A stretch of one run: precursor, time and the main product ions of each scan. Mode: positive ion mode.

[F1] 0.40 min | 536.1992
178.950;174,
332.156;83,
333.153;39,
334.165;999,
335.168;228,
336.178;156,
337.181;38,
375.191;59,
412.182;114,
414.191;71,
458.187;129,
459.192;32,
460.204;95,
461.202;32

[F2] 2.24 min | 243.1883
102.093;999,
103.095;57,
123.119;540,
128.109;126,
145.052;333,
162.079;148,
166.924;53,
169.101;71,
193.142;280,
202.111;975,
203.116;100

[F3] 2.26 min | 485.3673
102.092;59,
103.095;15,
184.172;189,
302.201;43,
308.025;16,
309.031;35,
385.280;34,
398.052;15,
483.356;20,
485.366;999

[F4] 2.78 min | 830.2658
286.037;41,
288.032;133,
306.047;48,
432.077;58,
434.095;40,
449.094;56,
450.088;999,
451.097;549,
452.097;74

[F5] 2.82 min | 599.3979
102.093;11,
117.094;15,
123.120;15,
157.125;9,
184.174;206,
201.114;10,
216.126;97,
298.208;133,
299.210;12,
300.208;10,
302.203;24,
385.278;86,
386.274;11,
499.310;29,
599.397;999

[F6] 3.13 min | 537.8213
157.122;47,
178.949;107,
238.067;61,
334.164;999,
335.169;271,
336.177;221,
352.174;95,
379.851;54,
412.179;81,
414.190;54,
458.182;109,
459.807;48,
460.198;163,
462.214;77

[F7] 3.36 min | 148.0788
103.055;999,
104.059;183,
105.071;61,
116.911;70,
118.909;59,
130.067;25,
131.051;669,
132.054;109,
134.921;100,
135.922;45,
136.919;97,
148.079;67

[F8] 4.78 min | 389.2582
149.026;59,
150.955;49,
152.949;57,
228.969;79,
229.966;52,
230.911;54,
230.966;118,
232.910;48,
248.921;57,
250.921;63,
279.904;40,
309.920;64,
387.241;49,
389.257;999

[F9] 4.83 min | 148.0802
102.047;35,
103.055;999,
104.059;177,
105.071;55,
105.981;29,
116.909;51,
118.909;29,
130.066;35,
131.051;775,
132.054;125,
134.922;89,
148.079;44

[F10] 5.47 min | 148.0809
102.046;23,
103.055;999,
104.059;123,
105.071;72,
116.910;22,
131.051;583,
132.053;128,
134.922;47,
148.078;22

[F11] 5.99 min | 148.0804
102.048;23,
103.055;999,
104.059;165,
105.071;43,
105.981;21,
106.074;23,
131.052;680,
132.054;98,
134.921;51,
148.079;31

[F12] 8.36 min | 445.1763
141.166;35,
149.027;247,
269.144;46,
443.197;999,
445.171;125

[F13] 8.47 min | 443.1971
117.094;54,
441.303;90,
443.196;999

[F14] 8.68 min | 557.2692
121.103;55,
149.097;146,
150.101;58,
151.113;61,
241.149;999,
242.151;64,
249.192;126,
267.204;56,
289.134;66,
323.229;311,
324.233;116,
341.239;233,
342.242;85,
557.266;398

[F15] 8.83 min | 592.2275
199.005;29,
239.041;31,
242.027;30,
256.044;32,
272.040;153,
273.048;297,
274.057;68,
282.061;66,
300.074;54,
308.026;54,
309.033;142,
312.070;208,
313.075;35,
321.117;37,
338.121;37,
412.157;35,
433.105;37,
434.091;73,
435.102;999,
436.105;233,
437.109;59

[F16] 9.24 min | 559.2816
459.194;12,
557.267;29,
559.282;999

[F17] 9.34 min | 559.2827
299.111;6,
459.190;15,
557.271;19,
559.281;999

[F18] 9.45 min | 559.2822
397.224;6,
403.165;5,
459.196;6,
557.265;31,
559.282;999

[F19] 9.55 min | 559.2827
243.087;7,
307.158;5,
403.164;12,
557.265;26,
559.281;999

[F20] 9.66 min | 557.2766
397.225;999,
555.250;772

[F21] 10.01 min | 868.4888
521.282;100,
570.821;137,
571.318;143,
612.314;60,
627.366;72,
627.872;85,
677.405;81,
677.903;54,
840.140;65,
840.478;90,
841.129;62,
865.484;121,
865.656;72,
865.812;79,
868.487;999

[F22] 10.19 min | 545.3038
469.337;126,
543.289;126,
545.301;999

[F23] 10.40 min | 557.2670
431.153;48,
555.248;26,
557.265;999

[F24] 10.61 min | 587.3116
334.163;210,
469.338;53,
587.306;999

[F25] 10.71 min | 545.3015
469.337;123,
543.286;999,
545.302;801

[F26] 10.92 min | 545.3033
469.339;102,
543.286;961,
545.300;999

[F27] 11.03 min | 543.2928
117.095;20,
541.272;19,
543.287;999

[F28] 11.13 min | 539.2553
103.039;40,
201.116;122,
241.147;47,
249.190;45,
323.230;79,
344.081;124,
345.087;42,
364.140;43,
539.258;999

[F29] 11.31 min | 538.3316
127.077;227,
149.098;184,
151.115;210,
167.111;201,
201.118;356,
231.181;255,
241.149;596,
242.152;178,
249.190;429,
295.068;155,
305.053;489,
322.060;182,
323.227;649,
334.163;392,
344.080;999,
345.083;565,
364.140;341,
373.081;153,
460.203;150

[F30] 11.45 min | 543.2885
403.162;8,
429.175;7,
541.268;21,
543.287;999

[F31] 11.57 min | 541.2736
117.093;28,
523.257;50,
539.250;54,
541.270;999

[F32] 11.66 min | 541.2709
117.094;30,
157.127;19,
175.135;41,
539.261;30,
541.271;999

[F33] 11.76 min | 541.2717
331.104;45,
403.168;22,
455.197;44,
523.254;22,
539.256;174,
541.271;999

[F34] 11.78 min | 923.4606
331.107;58,
374.162;138,
415.164;53,
419.163;112,
455.197;384,
456.194;65,
525.277;177,
526.279;115,
527.292;117,
725.333;61,
877.455;999,
878.456;350,
923.456;118

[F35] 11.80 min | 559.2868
331.106;313,
374.162;102,
447.190;49,
459.190;91,
471.194;560,
472.197;95,
541.267;79,
557.262;125,
559.282;999

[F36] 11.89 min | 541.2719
117.092;16,
344.082;25,
366.159;19,
415.159;22,
539.258;27,
541.272;999

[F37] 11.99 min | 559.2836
185.045;38,
331.106;295,
332.107;48,
374.160;120,
375.159;34,
403.164;117,
429.184;86,
433.179;36,
471.192;225,
472.193;46,
541.267;42,
557.266;87,
559.281;999

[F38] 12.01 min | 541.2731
117.094;70,
523.258;46,
539.255;579,
541.270;999

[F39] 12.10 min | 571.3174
337.119;139,
338.113;31,
355.126;42,
410.147;57,
569.300;41,
571.317;999

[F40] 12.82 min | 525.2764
334.170;11,
365.236;9,
523.298;9,
525.276;999

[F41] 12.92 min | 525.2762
363.222;7,
525.276;999

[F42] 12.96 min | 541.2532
117.095;43,
184.036;28,
185.043;35,
201.043;28,
259.085;22,
275.078;24,
281.141;25,
286.110;22,
304.114;27,
331.106;107,
359.138;36,
360.145;31,
373.152;37,
378.155;22,
403.166;65,
413.186;92,
414.193;999,
415.198;51,
431.200;70,
455.196;43,
523.258;223,
524.263;60,
525.278;56

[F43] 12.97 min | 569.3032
569.301;999

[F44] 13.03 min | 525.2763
525.276;999

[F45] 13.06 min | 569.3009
525.270;59,
551.290;41,
569.301;999

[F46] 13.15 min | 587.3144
157.049;49,
184.036;51,
185.047;113,
201.039;49,
331.110;89,
431.190;50,
457.208;50,
475.223;52,
499.223;381,
500.227;75,
587.313;999

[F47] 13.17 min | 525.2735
334.161;14,
523.267;15,
525.276;999

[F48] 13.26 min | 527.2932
334.165;9,
363.213;8,
509.276;10,
525.275;330,
527.291;999

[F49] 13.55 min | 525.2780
363.222;10,
525.277;999

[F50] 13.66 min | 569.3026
320.113;25,
523.258;38,
551.292;22,
569.302;999

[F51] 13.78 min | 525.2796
363.218;10,
525.276;999

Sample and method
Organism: Desmonostoc sp.
Mass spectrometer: impact
Preparation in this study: Cyanobacterial extracts fractionated by activity-guided chromatography; bioactive fractions analysed by LC-HRMS/MS (Bruker impact QTOF) and GNPS dereplication.
Fraction: BA3
Strain: Cc2 (strain 142)
Data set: Fractionation of strain 142 and 5
MassIVE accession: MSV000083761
